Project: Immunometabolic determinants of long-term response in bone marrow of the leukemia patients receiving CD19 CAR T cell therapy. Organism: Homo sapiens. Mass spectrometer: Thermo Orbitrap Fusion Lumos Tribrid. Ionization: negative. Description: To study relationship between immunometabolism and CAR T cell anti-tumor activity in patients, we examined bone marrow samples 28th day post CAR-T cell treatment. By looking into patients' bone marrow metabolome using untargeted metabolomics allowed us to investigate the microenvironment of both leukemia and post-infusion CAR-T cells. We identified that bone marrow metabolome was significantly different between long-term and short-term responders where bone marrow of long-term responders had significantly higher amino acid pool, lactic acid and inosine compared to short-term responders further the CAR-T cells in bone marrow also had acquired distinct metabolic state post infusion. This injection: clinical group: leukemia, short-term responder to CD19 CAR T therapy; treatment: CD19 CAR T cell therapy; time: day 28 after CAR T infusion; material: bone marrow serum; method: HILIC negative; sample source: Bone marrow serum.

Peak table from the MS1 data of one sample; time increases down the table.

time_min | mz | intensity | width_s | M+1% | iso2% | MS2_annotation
0.05 | 283.2642 | 2.1e7 | 5 | 19 | 2 |
0.05 | 255.2329 | 1.7e7 | 4 | 18 | 2 |
0.05 | 116.9285 | 5.8e6 | 4 | - | - |
0.08 | 89.0244 | 2.6e6 | 3 | - | - | C3H5O3-
0.12 | 119.0169 | 1.4e6 | 48 | 5 | - |
0.17 | 116.9285 | 6.4e6 | 6 | - | - |
0.23 | 141.0169 | 2.7e6 | 48 | - | - |
0.30 | 116.9287 | 6.9e6 | 2 | - | - |
0.54 | 112.9856 | 1.3e7 | 52 | - | - |
0.66 | 116.9285 | 7.9e6 | 21 | - | - |
0.66 | 89.0246 | 3.6e6 | 2 | - | - | C3H5O3-
0.71 | 398.9368 | 1.6e6 | 3 | 9 | - |
0.72 | 298.9429 | 3.2e7 | 3 | 4 | 4 |
0.72 | 116.9285 | 7.9e6 | 3 | - | - |
0.74 | 244.9081 | 8.4e6 | 3 | 8 | 95 |
0.74 | 248.9022 | 2.6e6 | 3 | 8 | 10 |
0.75 | 269.0542 | 1.4e6 | 3 | - | - |
0.76 | 259.0280 | 6.6e6 | 3 | 11 | 4 | C10H11O6S-
0.76 | 245.0124 | 2.9e6 | 6 | 9 | 4 | C9H9O6S-
0.76 | 310.8383 | 2.4e6 | 3 | 7 | 44 |
0.76 | 220.9413 | 2.3e6 | 3 | 7 | 63 |
0.76 | 266.8885 | 2.3e6 | 3 | 7 | 22 |
0.76 | 509.3308 | 1.9e6 | 3 | 31 | - |
0.76 | 264.8907 | 1.8e6 | 3 | 7 | - |
0.76 | 271.0281 | 1.5e6 | 4 | 10 | 5 |
0.77 | 269.0124 | 6.6e6 | 3 | 11 | 4 | C11H9O6S-
0.77 | 273.0073 | 2.2e6 | 4 | 10 | 6 | C10H9O7S-
0.78 | 217.0174 | 3.1e7 | 3 | 9 | 4 | C8H9O5S-
0.78 | 229.0175 | 1.8e7 | 3 | 9 | 4 | C9H9O5S-
0.78 | 208.9725 | 8.7e6 | 3 | 7 | 4 | C6H3F2O4S-
0.78 | 257.0124 | 4.9e6 | 4 | 10 | 4 | C10H9O6S-
0.78 | 243.9920 | 1.6e6 | 3 | - | - |
0.78 | 273.0437 | 1.5e6 | 3 | 10 | - |
0.79 | 215.0019 | 9.6e6 | 3 | 9 | 5 | C8H7O5S-
0.79 | 218.9967 | 8.1e6 | 3 | 7 | 5 |
0.79 | 275.0229 | 4.3e6 | 2 | 11 | 11 |
0.79 | 255.0332 | 1.9e6 | 3 | 12 | 6 |
0.80 | 204.9811 | 4.3e7 | 4 | 6 | 4 |
0.80 | 203.0019 | 2.2e7 | 6 | 7 | 4 | C7H7O5S-
0.80 | 242.9967 | 1.3e7 | 3 | 8 | 4 | C9H7O6S-
0.80 | 229.0537 | 4.1e6 | 3 | 10 | - |
0.80 | 435.9578 | 1.9e6 | 2 | - | - |
0.80 | 125.0243 | 1.3e6 | 4 | - | - |
0.81 | 188.9862 | 1.8e8 | 3 | 6 | 5 | C6H5O5S-
0.81 | 213.0226 | 9.8e6 | 3 | 10 | 4 | C9H9O4S-
0.81 | 109.0294 | 8.6e6 | 3 | 6 | - | C6H5O2-
0.81 | 544.9122 | 2.1e6 | 2 | - | - |
0.82 | 199.0070 | 1.1e7 | 2 | 9 | - | C8H7O4S-
0.82 | 283.0282 | 6.7e6 | 3 | 12 | 4 | C12H11O6S-
0.82 | 230.9969 | 3.7e6 | 6 | 10 | 10 |
0.82 | 201.0227 | 3.4e6 | 2 | - | - |
0.82 | 321.2106 | 2.4e6 | 2 | - | - | C16H33O4S-
0.82 | 378.1018 | 2.1e6 | 3 | 19 | - | C18H20NO6S-
0.82 | 421.2270 | 1.6e6 | 2 | 24 | - |
0.83 | 293.1786 | 1.6e7 | 2 | 13 | 1 |
0.83 | 352.0862 | 9.7e6 | 3 | 16 | 3 | C16H18NO6S-
0.83 | 473.2830 | 7.7e6 | 2 | 28 | 5 |
0.83 | 240.9813 | 5.5e6 | 2 | 8 | - |
0.84 | 243.0332 | 9.8e7 | 2 | 11 | 4 | C10H11O5S-
0.84 | 179.8827 | 2.2e6 | 5 | - | - |
0.84 | 375.0216 | 1.6e6 | 2 | - | - |
0.85 | 187.0070 | 6.8e8 | 2 | 7 | 4 | C7H7O4S-
0.85 | 172.9914 | 6.2e7 | 3 | 6 | 4 |
0.85 | 265.1479 | 3.4e7 | 2 | 13 | 5 |
0.85 | 507.3514 | 3.2e7 | 2 | 33 | 4 |
0.85 | 505.3361 | 2.7e7 | 2 | 34 | - |
0.85 | 107.0502 | 1.6e7 | 2 | 7 | - | C7H7O-
0.85 | 465.3049 | 9.3e6 | 2 | 28 | - |
0.85 | 79.9573 | 6.9e6 | 4 | - | - |
0.85 | 397.0036 | 2.4e6 | 3 | 13 | 8 |
0.86 | 109.0298 | 2.7e6 | 4 | - | - | C6H5O2-
0.86 | 231.0333 | 1.3e6 | 2 | - | - |
0.87 | 153.0194 | 1.7e7 | 2 | 8 | - |
0.87 | 479.2841 | 6.4e6 | 2 | 29 | - |
0.88 | 165.0408 | 7.7e6 | 3 | 4 | 7 |
0.88 | 313.0786 | 4.6e6 | 3 | 20 | 13 |
0.88 | 91.0221 | 2.2e6 | 3 | - | - |
0.88 | 149.0096 | 1.9e6 | 3 | - | - |
0.88 | 297.0468 | 1.8e6 | 3 | 20 | 13 |
0.88 | 202.0180 | 1.6e6 | 10 | - | - |
0.89 | 203.0019 | 2.0e7 | 6 | 7 | 4 | C7H7O5S-
0.89 | 239.0597 | 1.0e7 | 3 | - | - | C8H15O6S-
0.90 | 245.0488 | 6.7e7 | 2 | 10 | 4 |
0.90 | 367.2642 | 1.6e7 | 2 | 27 | - |
0.90 | 204.9464 | 8.7e6 | 2 | - | - |
0.90 | 206.9434 | 5.6e6 | 2 | - | - |
0.90 | 250.1447 | 2.8e6 | 3 | 12 | - |
0.91 | 116.9287 | 5.4e6 | 2 | - | - |
0.91 | 279.1270 | 1.5e6 | 2 | - | - |
0.91 | 518.8598 | 1.4e6 | 2 | - | - |
0.93 | 325.1844 | 2.5e7 | 3 | 20 | 4 |
0.93 | 339.2000 | 1.2e7 | 3 | 21 | 5 |
0.93 | 395.1898 | 7.2e6 | 2 | 23 | - |
0.93 | 416.0225 | 1.4e6 | 2 | - | - |
0.94 | 311.1688 | 3.2e7 | 3 | 18 | 5 | C17H27O3S-
0.94 | 427.2162 | 6.2e6 | 2 | 23 | - |
0.94 | 381.3739 | 2.7e6 | 2 | - | - |
0.94 | 391.3585 | 2.6e6 | 2 | - | - |
0.94 | 395.3896 | 2.1e6 | 2 | - | - |
0.94 | 393.3740 | 2.0e6 | 2 | - | - |
0.95 | 239.0597 | 1.9e8 | 2 | - | - | C8H15O6S-
0.95 | 223.0283 | 1.6e8 | 2 | - | - |
0.95 | 240.0597 | 3.1e7 | 2 | - | - |
0.95 | 224.0281 | 2.1e7 | 2 | - | - |
0.95 | 241.0566 | 2.0e7 | 2 | - | - |
0.95 | 225.0252 | 1.6e7 | 2 | - | - |
0.95 | 365.3426 | 1.3e7 | 2 | 27 | - |
0.95 | 374.2450 | 1.2e7 | 2 | - | - |
0.95 | 353.3426 | 4.2e6 | 2 | - | - |
0.95 | 266.0240 | 3.5e6 | 2 | - | - |
0.95 | 304.0210 | 3.4e6 | 6 | - | - |
0.95 | 351.3270 | 2.6e6 | 2 | - | - |
0.95 | 367.3583 | 2.4e6 | 2 | - | - |
0.95 | 389.3425 | 1.7e6 | 2 | - | - |
0.96 | 417.3225 | 1.1e8 | 2 | 26 | 4 |
0.96 | 309.2800 | 8.4e7 | 2 | 21 | - |
0.96 | 367.1585 | 1.9e7 | 2 | 22 | - |
0.96 | 311.2957 | 1.5e7 | 2 | 21 | - |
0.96 | 297.1531 | 1.4e7 | 3 | 18 | - | C16H25O3S-
0.96 | 357.2801 | 1.2e7 | 2 | - | - |
0.96 | 333.2800 | 1.1e7 | 2 | - | - |
0.96 | 337.3114 | 1.0e7 | 2 | - | - |
0.96 | 335.2957 | 6.0e6 | 2 | - | - |
0.96 | 363.3271 | 5.0e6 | 2 | - | - |
0.96 | 393.2781 | 3.0e6 | 2 | - | - |
0.96 | 297.2801 | 2.9e6 | 2 | 20 | - |
0.96 | 433.3690 | 2.8e6 | 3 | 37 | - |
0.96 | 339.3270 | 2.6e6 | 2 | - | - |
0.96 | 431.3534 | 2.1e6 | 2 | 35 | - |
0.96 | 435.3847 | 1.7e6 | 3 | 29 | - |
0.96 | 400.3072 | 1.5e6 | 2 | - | - |
0.97 | 329.2487 | 2.1e8 | 2 | 24 | - | C22H33O2-
0.97 | 283.2638 | 1.9e8 | 3 | 21 | 2 |
0.97 | 331.2643 | 1.3e8 | 2 | 25 | - |
0.97 | 305.2486 | 1.0e8 | 3 | 22 | - |
0.97 | 307.2643 | 6.3e7 | 2 | 21 | - |
0.97 | 369.1741 | 2.7e7 | 3 | 21 | 4 |
0.97 | 411.3848 | 2.6e7 | 3 | 25 | - |
0.97 | 415.3070 | 1.9e7 | 3 | 27 | - |
0.97 | 295.2644 | 1.2e7 | 2 | 26 | - |
0.97 | 639.5581 | 1.1e7 | 2 | - | - |
0.97 | 355.2644 | 7.6e6 | 2 | - | - |
0.97 | 423.3848 | 6.7e6 | 2 | 26 | - |
0.97 | 421.3691 | 5.7e6 | 3 | 31 | - |
0.97 | 397.3325 | 5.5e6 | 2 | - | - |
0.97 | 425.4004 | 2.5e6 | 2 | - | - |
0.97 | 293.2486 | 1.4e6 | 3 | - | - |
0.97 | 377.2004 | 1.4e6 | 2 | - | - |
0.98 | 281.2483 | 1.4e9 | 2 | 20 | 1 |
0.98 | 327.2331 | 3.1e8 | 2 | 25 | - | FA 22:6, C22H32O2 [M-H]-
0.98 | 303.2330 | 2.9e8 | 2 | 21 | - |
0.98 | 389.2910 | 6.4e7 | 3 | 23 | 3 |
0.98 | 397.3688 | 1.7e7 | 2 | - | - |
0.98 | 409.3692 | 7.6e6 | 3 | 24 | - |
0.98 | 611.5263 | 7.1e6 | 2 | 48 | 25 |
0.98 | 637.5422 | 3.9e6 | 2 | 43 | - |
0.98 | 407.3534 | 3.3e6 | 3 | 28 | - |
0.98 | 413.2913 | 3.1e6 | 3 | - | - |
0.98 | 70.3132 | 2.8e6 | 2 | - | - |
0.98 | 178.2956 | 2.0e6 | 3 | - | - |
0.98 | 70.3120 | 1.9e6 | 2 | - | - |
0.98 | 395.3531 | 1.6e6 | 2 | - | - |
0.98 | 635.5264 | 1.5e6 | 2 | - | - |
0.99 | 279.2331 | 7.8e8 | 2 | 20 | - | C18H31O2-
0.99 | 255.2329 | 2.3e8 | 3 | 18 | 1 |
0.99 | 277.2176 | 1.5e8 | 2 | 19 | - |
0.99 | 253.2174 | 1.0e8 | 3 | 16 | - |
0.99 | 301.2174 | 3.1e7 | 2 | 20 | - |
0.99 | 267.2330 | 1.1e7 | 2 | 18 | - |
0.99 | 269.2487 | 6.5e6 | 3 | 15 | - |
0.99 | 609.5110 | 3.7e6 | 2 | - | - |
0.99 | 431.3019 | 2.3e6 | 2 | - | - |
0.99 | 365.2465 | 2.3e6 | 3 | 21 | 33 |
0.99 | 370.0869 | 2.1e6 | 2 | - | - |
0.99 | 451.2013 | 1.8e6 | 3 | 18 | - |
0.99 | 339.2905 | 1.6e6 | 3 | - | - |
0.99 | 585.5112 | 1.6e6 | 2 | - | - |
1.00 | 212.0022 | 7.8e7 | 5 | 9 | 4 | C8H6NO4S-
1.00 | 557.4579 | 3.1e7 | 2 | 41 | - | C36H61O4-
1.00 | 227.2017 | 3.0e7 | 4 | 14 | - |
1.00 | 583.2570 | 2.1e7 | 2 | 39 | - |
1.00 | 297.2435 | 1.7e7 | 5 | 20 | - |
1.00 | 295.2279 | 1.5e7 | 3 | 18 | - |
1.00 | 559.4727 | 1.1e7 | 2 | 43 | - |
1.00 | 439.3797 | 6.4e6 | 2 | 25 | - |
1.00 | 249.1861 | 6.1e6 | 2 | - | - |
1.00 | 275.2018 | 5.0e6 | 2 | - | - |
1.00 | 561.4885 | 4.3e6 | 2 | 42 | - |
1.00 | 397.2056 | 4.0e6 | 2 | - | - |
1.00 | 437.3640 | 3.6e6 | 3 | 36 | - |
1.00 | 261.0150 | 3.4e6 | 2 | - | - |
1.00 | 241.2175 | 2.9e6 | 2 | - | - |
1.00 | 551.4683 | 2.7e6 | 3 | 44 | - |
1.00 | 447.3121 | 2.7e6 | 2 | - | - |
1.00 | 523.4366 | 1.9e6 | 4 | 30 | - |
1.00 | 453.3955 | 1.5e6 | 3 | - | - |
1.00 | 361.2598 | 1.3e6 | 2 | - | - |
1.01 | 222.0484 | 1.0e8 | 2 | 11 | 1 | C10H6F2N3O-
1.01 | 199.1704 | 1.1e7 | 2 | 12 | - |
1.01 | 116.9285 | 1.1e7 | 7 | - | - |
1.01 | 501.3954 | 9.9e6 | 2 | 39 | - |
1.01 | 225.1861 | 8.2e6 | 2 | - | - |
1.01 | 503.4108 | 7.5e6 | 2 | - | - |
1.01 | 408.1293 | 6.3e6 | 2 | - | - |
1.01 | 202.0423 | 5.9e6 | 2 | - | - |
1.01 | 577.4838 | 5.2e6 | 3 | 36 | - |
1.01 | 549.4530 | 4.9e6 | 2 | 44 | - |
1.01 | 477.3954 | 4.2e6 | 2 | - | - |
1.01 | 451.3796 | 4.1e6 | 3 | 25 | - |
1.01 | 531.4419 | 2.7e6 | 2 | - | - |
1.01 | 461.3642 | 2.4e6 | 3 | 41 | - |
1.01 | 233.0125 | 2.1e6 | 9 | - | - |
1.01 | 293.2124 | 2.1e6 | 3 | - | - |
1.01 | 79.9572 | 1.6e6 | 5 | - | - |
1.02 | 398.0629 | 2.5e7 | 2 | 18 | - |
1.02 | 269.1312 | 2.2e7 | 2 | 14 | - | C14H22O3P-
1.02 | 447.3483 | 1.8e7 | 3 | 30 | - |
1.02 | 449.3639 | 1.4e7 | 3 | 34 | - |
1.02 | 425.3641 | 1.1e7 | 2 | 26 | - | C26H49O4-
1.02 | 575.4684 | 8.8e6 | 3 | 39 | - |
1.02 | 493.3902 | 8.7e6 | 3 | 34 | - |
1.02 | 573.4531 | 8.4e6 | 3 | 39 | - |
1.02 | 269.2122 | 7.8e6 | 2 | - | - |
1.02 | 521.4213 | 7.4e6 | 3 | 37 | - |
1.02 | 473.3640 | 7.1e6 | 3 | 38 | - |
1.02 | 475.3796 | 5.9e6 | 2 | 32 | - |
1.02 | 237.0340 | 4.6e6 | 2 | - | - |
1.02 | 411.3483 | 4.1e6 | 2 | - | - |
1.02 | 423.3485 | 3.6e6 | 3 | 34 | - |
1.02 | 435.3484 | 3.2e6 | 4 | 29 | - |
1.02 | 281.1397 | 3.0e6 | 2 | - | - |
1.02 | 433.3173 | 2.8e6 | 2 | - | - |
1.02 | 433.3329 | 2.5e6 | 3 | 34 | - |
1.02 | 347.9968 | 2.4e6 | 4 | - | - |
1.02 | 547.4373 | 2.3e6 | 3 | 36 | - |
1.02 | 409.3327 | 1.7e6 | 3 | - | - |
1.02 | 197.1548 | 1.3e6 | 3 | - | - |
1.03 | 595.4949 | 2.0e7 | 2 | 38 | - | C36H67O6-
1.03 | 299.2592 | 1.6e7 | 2 | 19 | - |
1.03 | 158.9391 | 9.0e6 | 11 | - | - |
1.03 | 378.0843 | 6.7e6 | 3 | 17 | - |
1.03 | 421.3328 | 5.3e6 | 2 | 30 | - |
1.03 | 439.3433 | 4.5e6 | 3 | 23 | - |
1.03 | 451.3434 | 3.0e6 | 2 | 30 | - |
1.03 | 545.4216 | 1.9e6 | 3 | 50 | - |
1.03 | 579.4992 | 1.5e6 | 3 | - | - |
1.04 | 359.2077 | 7.7e7 | 2 | - | - | C18H31O7-
1.04 | 445.3328 | 3.0e7 | 2 | 31 | - | C28H45O4-
1.04 | 593.4795 | 2.5e7 | 2 | 38 | - | C36H65O6-
1.04 | 467.3745 | 1.9e7 | 3 | 30 | - | C28H51O5-
1.04 | 539.4321 | 1.4e7 | 2 | 36 | - | C32H59O6-
1.04 | 465.3589 | 1.2e7 | 2 | 32 | - |
1.04 | 463.3435 | 1.0e7 | 2 | 27 | - |
1.04 | 391.2857 | 1.0e7 | 2 | 26 | - |
1.04 | 392.1000 | 8.6e6 | 2 | - | - |
1.04 | 491.3746 | 7.6e6 | 3 | 32 | - |
1.04 | 591.4639 | 7.5e6 | 2 | 41 | - |
1.04 | 517.3902 | 5.9e6 | 3 | 33 | - |
1.04 | 519.4057 | 5.8e6 | 3 | 31 | - |
1.04 | 437.3276 | 5.1e6 | 2 | 30 | - |
1.04 | 144.0455 | 4.7e6 | 2 | - | - |
1.04 | 489.3589 | 4.3e6 | 2 | - | - |
1.04 | 419.3172 | 4.1e6 | 2 | - | - |
1.04 | 443.3172 | 3.3e6 | 2 | - | - |
1.04 | 567.4634 | 3.0e6 | 2 | - | - |
1.04 | 461.3278 | 2.5e6 | 2 | 27 | - |
1.04 | 515.3745 | 2.4e6 | 2 | - | - |
1.04 | 535.4007 | 2.3e6 | 2 | 36 | - |
1.04 | 417.3019 | 2.2e6 | 3 | - | - |
1.04 | 453.3590 | 2.2e6 | 3 | 34 | - |
1.04 | 327.2906 | 1.8e6 | 2 | - | - |
1.04 | 565.4477 | 1.6e6 | 2 | - | - |
1.04 | 533.3853 | 1.5e6 | 2 | - | - |
1.04 | 431.3172 | 1.4e6 | 2 | - | - |
1.04 | 409.2965 | 1.4e6 | 3 | - | - |
1.05 | 252.0447 | 8.4e8 | 2 | - | - | C10H10N3O3S-
1.05 | 246.0079 | 1.5e8 | 2 | 8 | 4 | C8H8NO6S-
1.05 | 156.0125 | 4.5e7 | 2 | 7 | - | C6H6NO2S-
1.05 | 173.9866 | 2.2e7 | 6 | 5 | 6 |
1.05 | 293.1761 | 1.4e7 | 2 | 18 | - |
1.05 | 276.0006 | 1.3e7 | 5 | 12 | 10 |
1.05 | 537.4165 | 1.3e7 | 2 | 36 | - |
1.05 | 271.2279 | 1.1e7 | 2 | 15 | - |
1.05 | 188.0023 | 7.3e6 | 8 | - | - | C6H6NO4S-
1.05 | 166.0509 | 7.1e6 | 2 | 6 | - |
1.05 | 126.9050 | 6.7e6 | 4 | - | - |
1.05 | 254.0493 | 5.7e6 | 2 | - | - |
1.05 | 511.4006 | 5.7e6 | 2 | - | - |
1.05 | 236.1054 | 4.0e6 | 2 | - | - |
1.05 | 483.3694 | 3.3e6 | 2 | - | - |
1.05 | 509.3848 | 3.3e6 | 2 | - | - |
1.05 | 221.1547 | 2.7e6 | 2 | - | - |
1.05 | 435.3121 | 2.5e6 | 2 | - | - |
1.05 | 481.3537 | 2.4e6 | 2 | - | - |
1.05 | 479.3383 | 1.8e6 | 2 | - | - |
1.05 | 309.1712 | 1.6e6 | 2 | - | - |
1.05 | 311.2229 | 1.6e6 | 2 | - | - |
1.05 | 315.2543 | 1.4e6 | 2 | - | - |
1.06 | 284.0851 | 3.6e7 | 2 | 13 | - |
1.06 | 94.0298 | 1.6e6 | 6 | - | - |
1.06 | 224.0641 | 1.5e6 | 2 | - | - |
1.06 | 110.0360 | 1.3e6 | 2 | - | - |
1.07 | 364.1029 | 5.6e6 | 4 | 16 | - |
1.07 | 157.9009 | 1.7e6 | 2 | - | - |
1.08 | 130.9441 | 2.9e6 | 7 | - | - |
1.08 | 115.9207 | 2.1e6 | 9 | - | - |
1.09 | 100.9336 | 3.8e6 | 9 | - | - |
1.14 | 271.2279 | 2.1e6 | 3 | 17 | - |
1.14 | 525.0759 | 1.6e6 | 5 | 22 | 11 |
1.15 | 295.0585 | 2.4e7 | 4 | - | - |
1.15 | 294.0704 | 1.8e6 | 3 | - | - |
1.15 | 408.0486 | 1.7e6 | 4 | 15 | - |
1.17 | 364.1029 | 3.1e6 | 5 | 16 | - |
1.17 | 347.9967 | 2.4e6 | 7 | 12 | 8 | C10H10N3O7S2-
1.17 | 107.0376 | 1.9e6 | 6 | 9 | - |
1.19 | 582.3783 | 2.5e6 | 5 | 27 | 7 | LPC 18:0, C26H54NO7P [M+CH3COO]-
1.19 | 580.3625 | 1.9e6 | 4 | 31 | - |
1.20 | 230.0127 | 4.2e8 | 9 | 9 | 4 |
1.20 | 150.0560 | 2.8e7 | 12 | 9 | - | C8H8NO2-
1.20 | 554.3467 | 5.0e6 | 3 | 27 | 6 |
1.20 | 107.0376 | 2.0e6 | 4 | - | - |
1.20 | 480.3099 | 1.8e6 | 3 | 27 | - |
1.22 | 254.9816 | 1.5e7 | 3 | 6 | 4 | C6H7O9S-
1.25 | 260.0233 | 1.1e8 | 4 | 9 | 4 |
1.25 | 112.9856 | 1.4e7 | 11 | 3 | - |
1.25 | 165.0431 | 2.0e6 | 4 | 11 | - |
1.25 | 180.0666 | 1.6e6 | 4 | 13 | - |
1.26 | 271.2279 | 1.6e6 | 5 | 15 | - |
1.28 | 557.4581 | 1.7e6 | 4 | 39 | - |
1.29 | 359.2077 | 3.5e6 | 3 | 20 | - |
1.29 | 238.0775 | 1.9e6 | 4 | 22 | - |
1.29 | 364.1029 | 1.9e6 | 5 | - | - |
1.30 | 583.2571 | 6.4e6 | 2 | 34 | 7 |
1.31 | 218.9969 | 2.9e6 | 5 | 10 | 4 | C7H7O6S-
1.31 | 425.3642 | 2.1e6 | 3 | 31 | - |
1.31 | 449.3640 | 1.9e6 | 3 | 31 | - |
1.31 | 138.0560 | 1.4e6 | 3 | 9 | - |
1.32 | 493.3902 | 1.6e6 | 7 | 27 | - |
1.33 | 112.9856 | 1.6e7 | 5 | - | - |
1.33 | 539.4322 | 3.0e6 | 3 | 37 | 9 | C32H59O6-
1.33 | 408.0487 | 1.8e6 | 4 | 15 | - |
1.34 | 294.0553 | 5.9e8 | 4 | 14 | 4 | C12H12N3O4S-
1.34 | 198.0230 | 3.0e7 | 3 | 9 | 5 | C8H8NO3S-
1.34 | 589.1191 | 5.1e6 | 3 | 31 | 9 | C24H25N6O8S2-
1.34 | 593.4795 | 4.9e6 | 4 | 39 | - | C36H65O6-
1.34 | 134.0611 | 2.9e6 | 3 | 11 | - | C8H8NO-
1.34 | 447.3483 | 2.9e6 | 5 | 32 | - |
1.34 | 391.2857 | 2.7e6 | 4 | 24 | - |
1.34 | 517.3902 | 1.5e6 | 7 | - | - |
1.35 | 357.0512 | 4.2e7 | 6 | 13 | 4 | C12H13N4O7S-
1.35 | 445.3328 | 6.6e6 | 3 | 31 | - | C28H45O4-
1.35 | 467.3746 | 5.5e6 | 3 | 29 | - | C28H51O5-
1.35 | 595.4950 | 3.8e6 | 5 | 34 | 10 | C36H67O6-
1.35 | 465.3589 | 2.6e6 | 6 | 28 | - |
1.35 | 491.3746 | 1.6e6 | 4 | 31 | - |
1.35 | 591.4637 | 1.5e6 | 4 | 36 | - |
1.35 | 413.2008 | 1.4e6 | 2 | 25 | - |
1.36 | 463.3435 | 2.0e6 | 6 | 26 | - |
1.36 | 110.9758 | 1.6e6 | 4 | - | - |
1.36 | 519.4058 | 1.4e6 | 6 | 39 | - |
1.36 | 437.3277 | 1.3e6 | 4 | 30 | - |
1.37 | 227.9973 | 3.5e6 | 5 | 8 | - | C8H6NO5S-
1.37 | 365.2697 | 2.5e6 | 3 | 23 | - |
1.40 | 238.0775 | 4.8e6 | 3 | 22 | - |
1.41 | 112.9856 | 1.3e7 | 7 | - | - |
1.41 | 537.4164 | 6.2e6 | 3 | 34 | - |
1.41 | 115.0036 | 2.4e6 | 6 | - | - | C4H3O4-
1.41 | 171.1027 | 1.8e6 | 5 | 12 | - |
1.41 | 171.0122 | 1.6e6 | 3 | - | - |
1.41 | 489.3589 | 1.6e6 | 3 | 34 | - |
1.41 | 236.1054 | 1.3e6 | 6 | - | - |
1.41 | 297.2435 | 1.3e6 | 3 | 20 | - |
1.41 | 211.1339 | 1.3e6 | 2 | - | - |
1.42 | 182.0458 | 4.0e7 | 3 | 8 | 1 |
1.42 | 333.2073 | 7.3e6 | 2 | 21 | - |
1.42 | 293.1761 | 4.9e6 | 6 | - | - |
1.42 | 138.0560 | 4.7e6 | 3 | 8 | - |
1.42 | 539.4316 | 2.5e6 | 3 | - | - |
1.42 | 241.1810 | 2.4e6 | 2 | - | - |
1.42 | 313.2386 | 2.2e6 | 2 | 21 | - |
1.42 | 263.1288 | 1.9e6 | 2 | - | - |
1.43 | 364.1028 | 2.6e7 | 2 | 16 | - |
1.43 | 268.0397 | 2.0e7 | 2 | 10 | 5 | C10H10N3O4S-
1.43 | 271.2278 | 4.4e6 | 3 | 19 | - | C16H31O3-
1.43 | 156.0125 | 1.7e6 | 3 | - | - |
1.43 | 213.1496 | 1.5e6 | 3 | - | - |
1.44 | 254.0605 | 3.5e6 | 2 | - | - |
1.44 | 298.0867 | 3.5e6 | 2 | - | - | C12H16N3O4S-
1.45 | 311.2229 | 2.6e6 | 6 | 18 | - |
1.45 | 157.0870 | 1.9e6 | 5 | 9 | - |
1.46 | 129.0194 | 9.9e6 | 5 | 6 | - | C5H5O4-
1.46 | 85.0295 | 2.3e6 | 5 | 5 | - |
1.47 | 227.1289 | 6.8e6 | 5 | 13 | - | C12H19O4-
1.47 | 373.0460 | 4.2e6 | 7 | 13 | 4 | C12H13N4O8S-
1.47 | 161.9136 | 1.5e6 | 5 | - | - |
1.49 | 185.0931 | 5.1e6 | 3 | 8 | - | C8H13N2O3-
1.50 | 242.1762 | 1.6e6 | 8 | 13 | - | C13H24NO3-
1.51 | 179.0575 | 3.1e7 | 3 | 8 | - |
1.51 | 185.0390 | 4.4e6 | 3 | 8 | 4 | C7H9N2O2S-
1.56 | 380.0977 | 1.2e7 | 3 | 17 | - |
